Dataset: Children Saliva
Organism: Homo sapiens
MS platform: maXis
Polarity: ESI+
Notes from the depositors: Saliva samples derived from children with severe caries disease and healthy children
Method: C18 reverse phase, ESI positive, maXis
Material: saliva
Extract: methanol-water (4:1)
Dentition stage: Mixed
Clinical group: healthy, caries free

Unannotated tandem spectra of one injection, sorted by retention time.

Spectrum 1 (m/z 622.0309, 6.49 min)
87.0403;5.5 199.0967;5.0 207.9828;4.5 212.0462;4.7 225.9269;4.3 227.9896;6.9 228.9093;8.9 243.9478;4.6 246.9021;5.0 247.9337;4.5 270.9209;4.7 287.9450;8.2 299.1598;4.5 319.2230;10.7 320.2247;7.6 321.0117;4.9 321.2365;71.9 322.2421;15.5 323.2498;4.4 325.2332;5.7 337.2816;6.7 341.1652;4.5 365.2290;4.5 366.2101;4.5 369.2280;5.3 393.9687;10.2 412.0100;5.3 415.9800;6.3 475.9848;8.7 477.9873;10.2 494.2915;4.5 612.8937;5.3 619.3069;6.7 619.4294;4.5 619.4608;6.8 622.0292;100.0

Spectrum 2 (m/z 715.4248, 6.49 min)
97.1010;5.4 183.1347;3.6 216.9269;5.2 221.0277;4.3 259.1411;3.7 263.1078;3.6 263.1992;5.6 312.1779;4.3 333.1930;5.5 341.2764;3.5 345.2125;5.1 356.1400;3.5 366.1946;4.7 369.2076;100.0 370.2227;19.0 371.1596;14.5 371.2078;7.6 383.2280;4.7 396.7389;4.1 411.2499;4.9 413.2583;3.3 417.2670;6.2 419.2719;2.8 436.2603;2.3 456.7404;2.3 474.1806;3.6 512.0799;5.6 547.3344;3.6 585.4199;3.0 623.2528;7.7 655.3762;3.5 658.2329;4.3 695.1235;5.8 695.2105;2.5 712.9244;3.4 713.3706;3.7

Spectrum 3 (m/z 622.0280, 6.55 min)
206.9634;6.6 211.0851;4.8 226.9115;4.0 227.9229;6.8 238.1042;4.4 272.9495;4.1 274.9315;3.6 288.9315;5.3 295.1807;6.2 299.2004;4.3 309.1866;3.9 316.9367;3.2 319.2313;3.3 321.2385;27.4 322.2399;8.7 327.2289;4.7 331.9528;4.0 333.9537;3.3 351.9517;6.7 358.1592;4.3 392.0506;5.0 393.9694;5.3 401.2763;4.9 413.9715;4.0 434.2357;4.0 455.9891;3.0 457.9832;4.4 477.9854;3.2 501.2285;3.7 582.3107;3.8 583.3399;3.9 587.3246;3.2 619.3169;4.2 619.4390;3.9 620.4480;6.6 622.0262;100.0

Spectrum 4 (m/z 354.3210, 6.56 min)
81.0686;9.4 127.1009;5.0 143.1071;23.7 175.1282;22.1 176.9807;30.1 183.1396;23.4 188.0191;29.4 217.0888;26.4 255.8690;21.4 261.2163;16.1 279.2252;25.8 280.8576;10.7 285.2537;18.4 295.1103;28.8 295.1769;48.2 296.1943;25.1 303.3013;6.0 311.2476;14.1 313.1820;19.4 313.2904;35.4 314.3000;27.8 317.3062;29.1 321.3051;20.4 327.0399;15.1 331.3006;100.0 332.0579;6.7 332.2964;48.2 337.2098;24.4 337.2740;38.8 339.2881;10.0 349.3179;28.4 352.3413;11.7 352.3701;21.4 354.3168;88.3

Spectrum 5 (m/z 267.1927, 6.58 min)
83.0835;7.1 95.0872;12.0 109.0990;6.8 184.9109;3.7 209.1833;5.5 267.1931;100.0

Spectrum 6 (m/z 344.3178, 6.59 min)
101.0013;79.8 143.0777;74.0 174.9571;100.0 220.1193;96.1 257.1393;57.7 267.1887;89.4 271.1389;54.8 284.2866;10.6 287.1947;64.4 300.2092;83.6 300.9800;71.1 301.0945;35.6 301.2204;59.6 307.2608;67.3 308.2370;79.8 309.3100;43.3

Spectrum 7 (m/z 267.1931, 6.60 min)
93.0792;5.9 97.0064;5.0 123.1166;10.3 133.0990;4.2 147.9720;3.4 151.1514;5.2 172.9709;3.8 184.8908;5.9 195.2048;5.1 201.8835;3.3 209.1970;3.6 239.2326;2.0 249.2569;5.3 267.1930;100.0

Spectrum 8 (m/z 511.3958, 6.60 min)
109.0998;20.5 111.0823;23.3 114.1328;26.7 125.0696;20.5 133.0856;11.8 213.1983;18.3 238.9300;18.8 241.0467;13.8 250.9481;14.3 252.9643;13.2 257.0206;23.6 266.1617;14.3 267.1945;92.7 267.2471;17.4 268.1964;100.0 309.2300;34.3 319.2584;25.0 321.2278;16.6 341.2756;29.8 414.2113;16.3 417.4969;9.6 423.1888;7.9 430.1435;10.4 462.1868;15.5 466.7766;12.6 470.1615;14.9 471.1988;19.4 474.0746;33.4 493.1094;23.9 495.3114;8.7 495.3763;39.6 507.7615;5.1 509.4071;15.7

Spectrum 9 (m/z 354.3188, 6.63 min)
89.0408;25.4 97.0630;25.1 175.1369;30.3 180.1016;29.3 183.1369;28.1 184.9559;16.2 245.0663;20.2 254.2769;21.7 276.1592;22.9 292.1790;22.6 293.2019;18.0 295.1888;13.5 297.2437;16.2 297.2964;10.7 303.1866;22.9 310.8975;16.5 312.1378;25.1 314.0345;12.5 331.2986;16.5 332.3091;38.5 334.2463;27.8 340.2503;17.7 348.9242;18.3 349.3067;20.2 350.3236;19.6 352.3660;29.3 354.3167;100.0

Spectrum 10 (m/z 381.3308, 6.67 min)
80.9483;8.0 124.0325;8.4 145.0391;12.5 179.0354;9.5 280.1547;4.1 323.2198;5.6 343.2137;7.6 345.2769;6.9 362.3158;3.1 379.2783;6.1 381.3267;100.0

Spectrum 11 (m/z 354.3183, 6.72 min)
97.0633;12.8 99.0640;11.9 111.0595;14.5 127.0906;18.5 167.1051;11.4 184.0396;13.3 196.2057;11.6 255.1509;11.1 266.8596;9.7 293.1480;16.2 297.2430;7.8 313.2142;7.9 316.8347;9.7 331.3015;65.6 332.2169;9.2 332.3116;8.3 336.2585;11.2 336.2953;4.1 337.2098;2.9 340.2555;9.7 352.3581;20.4 354.3167;100.0

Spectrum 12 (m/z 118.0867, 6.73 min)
118.0851;100.0 118.1321;1.7

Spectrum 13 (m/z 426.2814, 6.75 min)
112.0812;9.6 114.0895;11.7 140.1431;5.3 183.0233;9.8 213.0444;8.8 231.1393;6.6 258.0943;11.2 258.2151;6.4 266.9566;10.0 285.2324;2.4 294.8970;8.9 327.8066;2.2 338.2008;8.6 344.1831;7.3 383.2053;8.9 390.1899;12.4 401.1276;8.2 426.2792;100.0

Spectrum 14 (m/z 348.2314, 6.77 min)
111.1171;9.7 119.0840;100.0 133.0860;10.6 206.1046;7.0 215.1848;7.1 219.1731;6.7 226.0959;4.3 233.1835;5.2 240.2354;6.3 265.1581;9.7 282.8905;8.6 303.2232;12.7 307.2751;5.3 308.2115;4.5 320.9293;4.9 321.0711;9.4 331.1996;10.2

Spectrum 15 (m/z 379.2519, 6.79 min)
85.0988;1.1 103.0225;38.4 104.0238;2.7 113.0721;1.6 167.1735;3.0 174.0190;3.3 175.0419;100.0 176.0398;2.0 177.1161;2.7 193.0524;32.2 195.2482;1.9 205.0827;3.6 222.0962;1.8 229.9820;1.3 238.8010;1.4 275.9602;2.4 282.2387;1.4 290.7824;1.4 291.1917;2.2 293.2433;2.9 333.2078;1.9 333.2842;1.6 343.2202;4.1 360.2153;4.3 361.2372;23.0 362.2383;6.7 363.2455;5.6 366.3896;1.6 377.2330;4.8 377.2550;6.9 377.2859;2.9 377.3208;3.9

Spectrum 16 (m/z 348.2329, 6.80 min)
79.0226;68.2 87.0204;57.6 116.9954;56.6 119.0740;100.0 119.0876;82.3 120.0870;77.0 174.0902;59.3 185.1347;41.6 189.1588;73.5 219.2070;45.2 230.9789;38.9 255.9612;76.1 257.2446;57.6 260.2249;71.7 262.1743;47.8 285.2599;49.6 286.7922;30.1 288.8678;55.8 295.2260;60.2 302.9969;46.0 306.2488;78.8 346.2158;42.5 346.2634;51.3

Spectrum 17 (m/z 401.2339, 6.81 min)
86.0997;8.3 100.0843;6.8 127.0173;3.2 143.9745;6.2 153.0939;4.5 172.9445;3.3 172.9581;3.7 175.0425;5.0 184.8292;2.2 235.1675;3.0 257.2499;4.7 281.1683;5.0 283.1720;2.7 285.1312;3.4 290.8528;7.0 309.2902;3.1 309.3422;1.3 314.0753;6.1 317.2260;3.7 321.2758;4.6 322.2088;4.6 329.1786;8.7 332.1109;4.0 346.1607;4.2 361.0850;3.5 365.9945;1.6 366.2683;1.6 368.6571;4.9 383.3249;2.6 384.3198;4.8 385.2505;4.4 399.1801;3.1 399.2217;35.0 399.3134;2.9 401.2339;100.0

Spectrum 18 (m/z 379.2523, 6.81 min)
101.0683;14.0 103.0042;2.7 103.0213;10.0 120.0143;10.9 120.9973;25.7 123.0074;12.6 124.0148;8.3 146.0309;9.4 168.1754;13.2 169.2139;13.0 175.0421;100.0 176.0418;8.1 191.0349;6.9 192.0305;10.6 193.0546;24.6 195.1222;14.5 236.9663;9.6 251.0507;9.9 270.1478;6.1 302.2484;11.5 314.1360;10.7 321.1686;9.3 333.1697;9.5 340.8702;8.7 343.2365;19.6 361.2606;12.0 362.2505;9.4 377.2695;9.4

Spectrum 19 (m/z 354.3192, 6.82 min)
77.0044;23.8 101.0406;4.2 129.0736;18.9 161.0931;19.6 171.1175;19.8 175.1451;16.2 260.0369;16.7 265.2377;16.9 270.8093;14.2 293.2414;13.2 295.2909;10.0 297.1700;12.3 303.1796;16.2 313.2721;15.0 314.2715;20.1 314.8088;7.8 318.1624;15.9 321.2742;12.0 329.1714;32.1 331.3069;100.0 332.2335;14.7 332.3102;45.6 337.0563;9.6 338.2437;25.5 339.2402;16.4 340.7838;6.6 352.3072;16.4 352.3572;14.2 354.3241;77.0

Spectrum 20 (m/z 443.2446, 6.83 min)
133.0886;7.5 135.1168;6.1 137.0916;2.1 155.1084;7.1 164.9573;5.3 175.1278;8.5 187.0258;8.7 255.1951;6.3 287.1427;3.5 364.1837;3.6 365.1475;4.3 378.2485;4.7 385.1706;5.2 385.2047;16.8 385.3108;1.0 385.6957;2.0 386.0222;1.0 386.1960;5.6 386.2756;1.5 386.6559;1.6 388.7262;1.4 390.3938;2.3 398.2508;3.9 403.2685;3.6 408.3501;7.2 419.2770;4.2 441.2393;10.0 441.3235;7.9 443.2454;100.0

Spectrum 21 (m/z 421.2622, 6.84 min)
97.0605;6.9 115.0767;26.7 123.0779;25.0 139.0099;21.8 145.0333;95.7 165.0860;14.7 170.0798;18.1 173.9367;22.7 175.0384;100.0 176.0455;31.3 177.0200;33.3 187.9773;31.3 193.0544;37.1 218.0519;15.5 229.1954;17.2 232.0650;22.4 235.0639;43.4 236.8510;10.1 251.0514;11.5 309.1199;30.7 347.2964;19.8 359.2021;27.0 361.2453;62.4 362.2693;21.8 363.1947;15.2 363.2315;19.0 365.2294;25.9 376.3118;15.8 380.0967;15.2 402.2287;7.8 403.2572;41.4 403.3265;20.1 403.7132;23.3 408.8587;21.3 419.2284;27.6 419.3280;23.6

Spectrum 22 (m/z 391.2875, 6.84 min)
101.0593;13.9 102.9847;14.1 119.0176;43.6 120.9961;78.2 121.9986;13.5 123.0087;32.2 127.1489;20.5 139.0045;12.0 167.1827;9.1 179.1860;13.9 187.0573;18.7 189.1579;16.2 191.0333;13.9 222.1797;17.0 283.1505;45.2 289.1974;24.1 292.1989;11.6 299.1860;31.3 303.1833;5.6 307.1929;66.2 316.7550;9.3 355.2232;14.1 355.2874;13.3 356.2243;11.4 359.2083;11.2 363.1593;10.4 369.1284;12.5 369.1972;12.7 372.2352;14.5 373.2327;11.0 373.2715;100.0 375.2680;17.8 377.2345;62.5 389.2983;10.0 389.3296;7.7 391.2866;49.4

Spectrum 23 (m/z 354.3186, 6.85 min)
82.0761;18.5 99.0622;34.3 110.1095;15.2 111.1223;4.9 116.9694;14.0 117.0727;26.4 123.1202;17.2 127.0934;16.1 147.1131;14.8 153.1247;10.9 175.1337;15.0 194.1291;10.7 205.1810;11.4 235.1986;8.2 255.2045;13.3 265.2177;9.9 271.2434;22.7 281.2439;18.7 294.2476;16.5 313.2933;11.4 314.2946;13.3 331.2988;100.0 332.3086;32.2 333.3007;28.8 334.2804;4.9 335.2926;12.4 335.3404;16.5 336.2990;26.6 337.2549;12.4 339.2829;10.5 349.3063;8.6 352.3273;42.9 354.3140;51.3

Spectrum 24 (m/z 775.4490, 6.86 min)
279.1184;1.0 343.2237;1.3 396.2765;1.5 399.2172;100.0 400.2217;22.4 401.2195;10.6 402.2415;1.9 413.2749;1.1

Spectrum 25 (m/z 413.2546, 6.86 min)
101.0594;5.9 140.0176;11.0 145.0094;8.3 154.0296;11.7 156.0495;9.9 173.0621;23.5 175.0601;6.6 182.0321;11.7 184.0390;11.6 200.0383;11.1 202.0539;20.1 209.0464;9.9 218.0545;13.7 221.0737;9.0 222.0575;5.7 226.0567;7.9 227.0294;5.9 227.0538;22.0 242.1086;7.1 244.0697;5.9 245.0577;10.8 298.2302;10.7 313.2043;8.6 319.3015;11.1 325.2998;10.3 329.1708;7.9 343.2691;10.2 347.1947;8.4 355.2373;6.4 358.2434;8.6 368.2168;9.6 373.2657;7.6 386.2371;100.0 387.1976;7.1 387.2355;18.3 411.2896;5.2

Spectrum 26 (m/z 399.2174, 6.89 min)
100.0781;15.8 141.8904;4.2 150.9888;12.5 157.0343;13.5 163.1448;7.7 181.1558;14.3 184.0742;11.7 206.9346;10.8 226.9995;5.5 243.9982;6.9 249.0926;10.4 257.2115;16.8 258.1048;11.5 303.1812;5.3 325.1815;8.4 328.1652;7.3 339.1136;2.4 339.2857;11.7 357.1956;21.6 362.7957;15.5 367.9895;11.3 374.1983;6.7 375.2104;7.6 381.2064;7.3 397.0741;7.8 397.4132;4.6 399.2173;100.0

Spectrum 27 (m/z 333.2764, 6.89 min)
121.1043;2.6 149.0670;3.6 161.0891;2.5 163.0585;5.1 167.0352;2.8 264.1757;5.3 277.1439;4.0 290.2004;3.7 294.2156;6.7 303.2658;5.9 307.1948;7.1 308.2139;3.6 323.2975;2.8 331.2920;3.3 333.2767;100.0

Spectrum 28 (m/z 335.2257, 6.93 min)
77.0210;6.8 109.1074;5.4 149.0274;100.0 150.0293;11.8 151.0236;7.0 167.0402;13.7 240.2704;3.9 293.2166;4.8 295.2040;7.6 316.1421;4.9 332.2156;4.2 333.2743;26.4 335.2255;6.1

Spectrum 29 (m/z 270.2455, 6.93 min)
97.0985;10.3 109.0997;16.1 125.1341;19.5 147.0781;8.5 149.1314;16.5 193.1931;14.3 203.1545;19.1 211.2007;100.0 212.2065;16.8 213.2170;10.8 219.2059;11.3 229.2188;57.3 230.2218;14.0 231.9582;8.7 233.2202;12.7 237.2266;5.1 250.9479;10.4 270.2441;9.7

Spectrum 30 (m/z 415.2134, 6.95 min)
80.9490;1.2 81.0514;1.6 82.9460;1.8 102.0937;1.3 111.0798;2.5 154.9925;2.3 157.0316;1.4 169.2067;2.0 171.0010;1.3 175.0003;1.0 175.0416;3.7 180.1167;1.3 184.0728;1.6 213.0508;1.3 227.0325;1.8 229.0527;1.1 265.2699;1.6 269.1578;1.3 275.2014;1.3 307.1984;1.1 314.1888;1.4 316.8112;1.5 339.2141;1.3 355.1120;1.1 357.2081;2.1 359.2666;1.1 360.9127;1.2 361.9279;1.3 367.1547;2.1 367.2412;1.3 368.9729;1.8 393.1778;1.2 399.2881;2.2 412.8463;2.0 413.2910;1.0 415.2142;100.0

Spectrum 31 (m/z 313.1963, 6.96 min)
83.0846;22.1 84.9728;12.8 95.0844;13.2 100.0625;20.8 117.0071;11.9 117.9964;16.9 145.0060;79.4 145.0293;13.0 252.9722;5.5 253.1900;20.8 268.3061;8.0 269.1961;24.7 275.1327;11.2 280.2590;14.8 294.2877;17.6 294.8466;13.7 298.2939;12.3 311.2155;10.3 313.1919;100.0

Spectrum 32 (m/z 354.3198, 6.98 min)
99.0599;10.1 114.0787;11.5 117.0717;5.9 123.1155;3.4 125.0433;15.0 147.0590;12.5 155.1053;13.7 165.1720;21.0 167.0183;18.0 181.0775;16.2 196.1038;13.1 199.1827;14.7 216.1124;12.9 227.0701;11.9 245.2230;10.7 247.2417;12.9 257.2028;9.5 261.1656;7.7 281.2478;17.4 291.2335;15.0 293.2746;12.3 294.2800;13.9 297.2361;10.9 311.2800;15.6 313.2311;11.1 313.2862;20.4 314.2954;10.5 331.3018;100.0 332.3066;24.9 335.2908;26.5 336.1089;18.4 348.1666;9.9 350.3164;10.3 354.3197;77.1

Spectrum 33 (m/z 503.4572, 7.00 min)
107.9694;4.2 123.1148;17.3 179.1062;3.1 183.1403;4.1 183.1676;3.0 193.1927;6.3 212.0804;3.0 224.1336;4.1 226.0494;2.6 229.1437;6.6 247.0251;4.2 249.1874;4.3 262.0461;3.0 264.0816;3.4 275.2258;4.2 283.1708;3.3 283.9689;5.6 314.1225;3.4 344.2918;3.9 363.2844;2.6 364.3236;9.3 367.2150;3.5 391.3365;2.5 402.3751;8.9 411.3059;2.6 430.3721;24.5 430.9955;4.5 431.3718;9.4 438.2024;3.7 447.0966;3.1 457.3349;3.2 501.1953;3.5 501.2872;5.4 501.3282;2.8 501.4490;5.9 503.4560;100.0

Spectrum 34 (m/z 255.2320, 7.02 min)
95.0867;14.3 101.0616;8.3 102.0986;22.2 111.0806;32.9 135.1030;15.0 139.1106;15.1 141.0430;17.8 143.1137;15.4 153.1313;20.0 154.1441;16.2 155.0682;4.8 156.1767;15.6 161.1399;16.0 163.1458;7.5 181.1448;14.6 203.1662;21.0 212.1411;16.6 215.8859;7.1 219.2125;59.6 221.2130;10.5 229.1296;4.0 237.2224;100.0 237.2616;16.8 238.2243;29.1 238.2616;12.1 245.1460;14.3 255.2348;51.1

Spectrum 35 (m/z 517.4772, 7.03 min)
95.0855;5.6 123.1189;12.8 124.1166;4.1 163.0693;6.8 173.0428;3.3 176.1196;4.3 199.0872;4.0 207.9970;3.9 225.1047;11.5 238.1745;5.5 269.1447;6.1 277.2908;4.5 315.7696;5.0 318.3249;3.9 321.2395;3.5 331.1717;4.5 331.2934;3.7 333.3043;3.4 333.6623;4.5 346.0386;5.3 353.1651;3.6 439.3740;3.8 440.9092;3.1 442.3663;8.0 443.3647;3.3 444.3828;7.9 445.3702;3.7 457.1814;6.0 465.3971;5.9 475.3149;4.3 481.7784;4.5 485.2838;4.1 515.3240;3.8 515.3895;5.0 515.4547;33.9 517.4731;100.0

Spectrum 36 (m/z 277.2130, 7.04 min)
120.0442;100.0 141.0713;88.5 147.9324;70.7 149.0257;66.4 151.1057;36.4 156.8957;64.3 193.1442;37.1 235.1571;51.4 241.8701;62.8

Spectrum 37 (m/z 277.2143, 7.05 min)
109.0992;14.1 145.9757;9.7 147.0473;11.9 193.1952;9.7 203.1777;10.2 222.8976;13.6 236.9414;8.6 277.2168;100.0

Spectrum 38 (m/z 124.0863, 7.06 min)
102.5147;4.4 124.0874;100.0

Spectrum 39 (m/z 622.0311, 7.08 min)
139.0717;4.1 177.0840;3.9 229.9880;7.5 256.2715;5.1 269.9365;5.0 301.1433;3.5 334.9306;3.7 335.2032;4.1 343.2028;15.9 349.9207;4.8 353.9348;4.8 365.2505;6.3 367.2972;3.3 369.2415;11.2 371.9698;3.9 372.2441;5.6 374.7031;4.9 393.9798;4.7 396.9601;5.4 410.2781;3.5 410.3153;3.4 433.9758;6.1 439.9736;3.3 455.9938;4.5 475.9817;4.1 477.9867;5.1 493.9891;3.4 503.1049;4.3 558.0156;3.9 564.0812;5.0 565.2747;5.9 569.2427;4.7 605.2061;6.5 619.5190;4.5 620.2898;5.2 622.0296;100.0

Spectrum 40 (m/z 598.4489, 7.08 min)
97.1014;10.9 153.1085;10.2 164.1174;8.3 269.1361;8.9 301.1445;7.9 313.0750;4.5 325.1458;8.8 329.0917;10.8 343.1915;100.0 343.2385;9.5 343.2742;10.8 344.1938;11.8 344.2272;8.6 344.8715;4.2 353.2813;5.9 358.0827;9.4 359.1378;9.8 384.2206;10.3 385.2552;5.0 399.2137;5.7 408.2269;6.6 417.0201;3.0 420.0017;10.5 427.8459;4.2 463.1978;6.9 511.2925;8.7 522.1076;4.6 556.1906;5.1 562.1694;6.2 572.7803;12.3 595.4183;9.9
